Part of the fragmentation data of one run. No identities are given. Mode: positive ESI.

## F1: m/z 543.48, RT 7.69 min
#1 525.2252;232
#2 526.2413;1000
#3 533.6003;108

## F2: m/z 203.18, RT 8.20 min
#1 129.0255;100
#2 130.9116;58
#3 141.9804;879
#4 142.9970;86
#5 148.9956;61
#6 157.0034;1000
#7 175.0092;119
#8 184.9952;476
#9 186.0419;153

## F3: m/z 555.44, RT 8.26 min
#1 537.1921;388
#2 538.1030;241
#3 539.3547;46
#4 545.3560;533
#5 546.1437;1000
#6 547.1141;781

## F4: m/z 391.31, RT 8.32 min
#1 149.0052;1000
#2 260.8236;323
#3 279.0925;506
#4 347.2727;43
#5 372.2789;363
#6 373.1909;692
#7 374.2145;234

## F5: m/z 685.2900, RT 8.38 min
#1 341.0837;139
#2 342.1370;42
#3 355.0433;119
#4 428.9846;1000
#5 430.0386;345
#6 431.0751;133
#7 666.9552;44

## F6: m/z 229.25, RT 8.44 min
#1 126.9112;344
#2 140.9798;435
#3 150.9614;372
#4 158.8979;161
#5 183.1293;75
#6 201.1343;143
#7 210.2201;77
#8 211.0609;1000
#9 212.1104;549
#10 212.9453;77

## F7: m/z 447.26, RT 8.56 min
#1 429.2242;207
#2 430.0112;1000
#3 431.0640;730

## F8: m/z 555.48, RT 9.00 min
#1 536.4020;48
#2 537.3791;438
#3 538.3768;139
#4 545.3100;274
#5 546.1960;1000
#6 546.9254;475
#7 547.6549;103

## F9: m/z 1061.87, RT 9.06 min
#1 708.5051;178
#2 709.4315;306
#3 723.4695;347
#4 724.3482;166
#5 815.6319;94
#6 816.4614;1000
#7 817.5536;202
#8 830.5093;141
#9 1042.7297;495
#10 1043.6968;212

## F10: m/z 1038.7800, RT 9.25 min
#1 441.2245;40
#2 554.3638;64
#3 685.4596;604
#4 686.4660;1000
#5 906.6360;178
#6 924.5921;111
#7 1019.6031;612
#8 1020.6705;214

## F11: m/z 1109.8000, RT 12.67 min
#1 1078.6364;44
#2 1080.6874;476
#3 1081.6790;245
#4 1082.6802;99
#5 1090.6876;325
#6 1091.6713;1000
#7 1092.6416;485

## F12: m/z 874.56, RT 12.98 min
#1 856.4136;298
#2 857.4182;1000
#3 858.4496;383

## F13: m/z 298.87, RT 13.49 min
#1 280.1795;56
#2 281.0251;1000
#3 282.0103;682
#4 283.0004;542

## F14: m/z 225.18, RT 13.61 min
#1 146.9754;59
#2 206.0691;43
#3 207.0390;183
#4 207.9867;392
#5 208.9249;1000
#6 209.9158;260
#7 210.8988;424
#8 211.9699;56

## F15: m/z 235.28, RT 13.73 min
#1 175.0689;55
#2 178.9958;1000
#3 179.9631;125
#4 191.1346;44
#5 206.0150;41
#6 217.0839;405
#7 218.1615;45

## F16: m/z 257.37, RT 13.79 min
#1 102.8889;1000
#2 116.9009;690
#3 130.9465;370
#4 145.0706;317
#5 159.0049;383
#6 163.1608;323
#7 173.0547;492
#8 187.1114;616
#9 201.0475;570
#10 239.0276;621

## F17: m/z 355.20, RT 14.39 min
#1 266.9799;1000
#2 267.9647;210
#3 268.9424;63
#4 284.8643;972
#5 285.8678;223
#6 338.9708;80

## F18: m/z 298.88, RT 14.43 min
#1 280.1211;61
#2 281.0315;1000
#3 282.0430;711
#4 283.0905;472

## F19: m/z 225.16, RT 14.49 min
#1 146.9658;65
#2 207.0237;177
#3 207.9780;388
#4 208.9706;1000
#5 209.9441;258
#6 210.9154;424
#7 211.8672;55

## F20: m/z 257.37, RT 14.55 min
#1 102.8933;1000
#2 116.8819;688
#3 130.9315;319
#4 149.0144;305
#5 159.0997;400
#6 173.0097;469
#7 187.0485;565
#8 201.1289;492
#9 215.0654;323
#10 239.0787;558

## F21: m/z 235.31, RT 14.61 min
#1 175.0504;54
#2 179.0047;1000
#3 179.9798;106
#4 191.1308;48
#5 206.0736;42
#6 207.0147;44
#7 217.0514;440
#8 218.1499;43

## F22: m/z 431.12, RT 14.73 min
#1 341.0415;363
#2 342.0043;1000
#3 342.9670;659
#4 343.9559;115
#5 361.6925;90
#6 415.0694;56

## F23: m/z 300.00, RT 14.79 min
#1 187.0021;45
#2 199.0931;88
#3 215.0986;45
#4 229.2124;41
#5 257.2766;79
#6 281.0789;812
#7 282.0705;929
#8 283.0375;1000
#9 284.0550;299

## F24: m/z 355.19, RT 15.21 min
#1 266.9794;1000
#2 267.9678;201
#3 268.9294;66
#4 284.8322;984
#5 285.8187;215
#6 339.0139;78

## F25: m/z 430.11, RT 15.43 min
#1 340.9991;1000
#2 341.9862;293
#3 342.9415;88
#4 359.7222;200
#5 360.6718;55

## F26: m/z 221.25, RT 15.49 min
#1 150.9285;185
#2 164.9656;495
#3 175.1050;273
#4 179.1211;155
#5 193.1416;262
#6 203.0321;1000
#7 204.0511;542
#8 205.0882;636
#9 206.0159;189
#10 206.9409;325

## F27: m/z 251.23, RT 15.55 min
#1 152.9304;359
#2 174.8266;917
#3 191.0959;107
#4 196.0015;203
#5 215.0485;210
#6 222.9463;285
#7 232.0673;358
#8 233.0363;1000
#9 234.0858;115
#10 240.9622;185

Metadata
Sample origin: Bacillus polymyxa
MS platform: LTQ FT
Method: flow-probe liquid microjunction sampling, LTQ FT, MS1
Material: microbial culture
Dataset: 40 Microbial Strains Worldwide Real-Time Metabolomics Using Flow-Probe Raw Thermo Files
MassIVE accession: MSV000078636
